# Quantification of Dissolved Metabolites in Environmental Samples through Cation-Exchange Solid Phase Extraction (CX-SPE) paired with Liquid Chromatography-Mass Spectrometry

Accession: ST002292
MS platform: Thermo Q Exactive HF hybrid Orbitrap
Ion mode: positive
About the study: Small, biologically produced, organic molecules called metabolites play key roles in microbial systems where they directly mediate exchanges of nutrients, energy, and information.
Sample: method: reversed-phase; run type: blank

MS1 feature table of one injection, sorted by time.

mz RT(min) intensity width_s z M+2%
109.102 4.04 9.8e4 22 - -
388.254 4.05 5.1e4 44 - -
116.977 4.06 1.9e5 36 - -
213.925 4.06 4.9e4 14 - -
111.522 4.07 5.1e4 13 - -
144.138 4.09 3.0e5 5 1 -
102.533 4.09 1.7e5 1 - -
165.985 4.10 5.9e4 21 - -
99.014 4.11 5.6e4 4 - -
197.081 4.11 4.8e4 3 - -
216.097 4.11 2.0e5 108 - -
402.270 4.11 5.3e4 4 - -
167.549 4.12 1.6e5 5 - -
101.060 4.12 1.2e5 7 - -
235.154 4.13 1.5e5 5 - -
181.122 4.13 5.7e4 5 - -
257.136 4.13 3.1e5 5 1 -
252.181 4.13 5.5e4 6 - -
280.212 4.14 1.4e5 6 - -
476.307 4.14 2.5e5 3 1 -
102.533 4.15 1.8e5 8 - -
386.239 4.17 1.3e5 3 - -
481.263 4.17 8.8e4 4 - -
391.194 4.18 4.9e4 6 - -
298.042 4.19 4.8e4 26 - -
141.051 4.20 1.8e5 255 - -
114.039 4.20 7.1e4 8 - -
188.564 4.20 3.0e5 12 - -
163.003 4.21 6.8e4 17 - -
490.286 4.21 5.6e4 3 - -
163.075 4.21 5.3e4 10 - -
167.549 4.21 1.6e5 7 2 -
130.123 4.22 1.2e5 4 - -
382.150 4.23 1.7e5 2 - -
453.117 4.23 1.0e5 3 - -
231.567 4.23 2.2e5 2 2 -
405.135 4.23 5.7e4 3 - -
252.080 4.24 3.1e5 3 - -
153.055 4.24 2.7e5 4 1 -
222.548 4.25 9.2e4 12 - -
182.948 4.25 4.9e4 24 - -
169.122 4.26 5.3e4 32 - -
151.112 4.26 5.0e4 35 - -
177.055 4.27 8.8e4 35 - -
107.086 4.27 8.0e4 8 - -
99.014 4.27 5.2e4 10 - -
173.039 4.27 4.9e4 40 - -
255.081 4.28 2.3e5 3 - -
167.107 4.28 2.1e5 5 - -
185.117 4.28 1.2e5 3 - -
139.112 4.28 1.1e5 5 - -
235.076 4.28 9.9e4 4 - -
296.108 4.28 8.3e4 3 - -
121.101 4.28 6.4e4 5 - -
115.076 4.29 5.3e4 5 - -
188.564 4.30 2.7e5 5 - -
143.107 4.30 8.0e4 7 - -
393.210 4.30 5.3e4 7 - -
167.549 4.31 1.5e5 7 - -
146.980 4.31 2.0e5 4 - -
121.065 4.31 5.0e4 6 - -
375.935 4.33 5.7e4 98 - -
185.117 4.33 5.1e4 4 - -
189.065 4.33 4.8e4 4 - -
317.194 4.34 6.4e4 6 - -
102.533 4.35 1.9e5 5 - -
222.550 4.36 8.5e4 4 - -
207.088 4.36 2.1e5 2 - -
157.123 4.36 6.0e4 7 - -
148.076 4.36 5.2e4 4 - -
206.082 4.37 1.7e5 3 - -
179.037 4.37 1.2e5 296 - -
207.088 4.38 2.3e5 2 - -
151.092 4.38 5.1e4 5 - -
208.985 4.38 4.8e4 5 - -
188.564 4.39 3.4e5 5 - -
102.533 4.40 1.8e5 4 - -
369.288 4.41 5.0e4 19 - -
286.942 4.41 6.6e4 17 - -
178.159 4.41 5.5e4 8 - -
375.292 4.44 5.3e4 8 - -
185.117 4.45 1.0e5 2 - -
349.936 4.45 5.6e4 31 - -
202.144 4.46 1.6e5 4 - -
230.175 4.46 1.9e5 3 - -
102.533 4.46 1.9e5 3 - -
167.107 4.47 2.4e5 4 1 -
280.176 4.47 1.4e5 3 - -
113.060 4.47 9.7e4 5 - -
308.207 4.47 9.0e4 3 - -
149.096 4.47 7.9e4 4 - -
183.989 4.47 6.4e4 14 - -
263.149 4.47 1.1e5 3 - -
207.099 4.47 7.4e4 3 - -
167.070 4.47 5.9e4 4 - -
105.034 4.48 2.2e5 4 - -
285.131 4.48 2.0e5 3 - -
301.191 4.48 1.3e5 3 1 -
125.096 4.48 8.1e4 9 - -
281.954 4.51 5.1e4 36 - -
102.533 4.52 2.1e5 3 - -
109.042 4.52 5.1e4 25 - -
258.170 4.52 8.5e4 4 - -
213.925 4.53 5.9e4 5 - -
142.950 4.53 5.0e4 10 - -
213.112 4.54 7.0e4 4 - -
230.139 4.54 5.8e4 3 - -
243.081 4.55 7.3e4 4 - -
109.102 4.55 2.1e5 4 - -
147.062 4.55 5.7e4 3 - -
155.107 4.56 1.4e5 4 - -
102.092 4.56 2.2e5 53 - -
183.989 4.57 6.1e4 4 - -
163.003 4.57 6.8e4 25 - -
182.191 4.58 7.1e4 4 - -
149.060 4.59 3.1e5 4 1 -
102.533 4.61 2.2e5 7 - -
188.564 4.62 3.3e5 12 - -
150.521 4.62 1.8e5 46 - -
209.981 4.63 6.1e4 11 - -
272.024 4.64 1.3e5 3 - -
270.026 4.64 1.1e5 3 - -
156.991 4.64 1.4e5 48 - -
185.117 4.64 4.7e4 2 - -
303.174 4.65 5.2e4 18 - -
183.989 4.65 7.1e4 5 - -
173.071 4.66 4.9e4 35 - -
188.564 4.66 3.4e5 3 - -
183.989 4.67 6.4e4 2 - -
111.021 4.69 3.4e5 4 - -
261.962 4.69 5.1e4 38 - -
197.117 4.70 6.1e4 5 - -
189.102 4.71 8.2e4 3 - -
173.039 4.71 4.9e4 6 - -
153.949 4.72 5.0e4 15 - -
111.985 4.73 5.9e4 115 - -
153.033 4.73 1.0e5 293 - -
183.989 4.73 6.8e4 5 - -
188.564 4.74 3.4e5 4 - -
520.334 4.74 6.5e4 24 - -
104.532 4.74 5.3e4 18 - -
276.045 4.74 4.8e4 2 - -
109.102 4.74 2.8e5 3 1 -
155.107 4.74 2.0e5 5 - -
173.117 4.74 1.3e5 3 - -
243.081 4.74 1.2e5 3 - -
147.062 4.74 8.5e4 3 - -
349.609 4.74 6.4e4 8 - -
195.099 4.74 5.1e4 3 - -
167.549 4.75 1.9e5 25 - -
222.550 4.77 9.7e4 12 - -
185.982 4.77 5.6e4 29 - -
392.288 4.77 4.9e4 5 - -
166.080 4.78 1.3e5 2 - -
138.995 4.78 7.8e4 20 - -
167.070 4.78 6.7e4 4 - -
124.041 4.79 1.3e5 9 - -
102.533 4.79 2.7e5 23 - -
106.066 4.79 2.1e5 3 - -
199.125 4.80 9.2e4 3 - -
161.060 4.80 9.1e4 3 - -
564.360 4.80 7.1e4 12 - -
99.014 4.80 5.2e4 14 - -
115.016 4.80 5.0e4 4 - -
137.096 4.80 5.6e4 6 - -
201.112 4.81 1.2e5 3 - -
119.086 4.81 5.7e4 4 - -
222.551 4.82 9.5e4 3 - -
166.586 4.82 6.1e4 3 - -
153.128 4.82 1.5e5 4 - -
135.117 4.82 1.2e5 4 - -
183.989 4.82 6.0e4 2 - -
208.506 4.83 7.0e4 31 - -
214.123 4.84 7.6e4 3 - -
349.609 4.84 6.4e4 4 - -
163.003 4.84 5.7e4 4 - -
370.067 4.85 5.8e4 12 - -
265.910 4.85 4.8e4 4 - -
111.021 4.86 3.7e5 16 - -
183.111 4.88 1.8e5 2 - -
167.549 4.88 1.5e5 7 - -
152.058 4.88 4.8e4 3 - -
307.088 4.88 6.4e4 2 - -
167.107 4.89 1.3e5 5 - -
311.110 4.89 1.2e5 3 - -
139.112 4.89 9.0e4 4 - -
280.096 4.89 5.5e4 4 - -
307.084 4.89 5.4e4 4 - -
160.563 4.89 5.4e4 2 - -
426.182 4.90 1.8e5 3 1 -
309.097 4.90 1.3e5 4 - -
444.192 4.90 1.0e5 3 - -
137.112 4.90 8.8e4 3 - -
289.073 4.90 8.7e4 3 - -
284.104 4.90 6.7e4 3 - -
342.129 4.90 6.6e4 4 - -
230.118 4.90 6.4e4 6 - -
241.065 4.90 5.3e4 3 - -
175.117 4.90 5.3e4 3 - -
122.089 4.90 3.1e5 3 - -
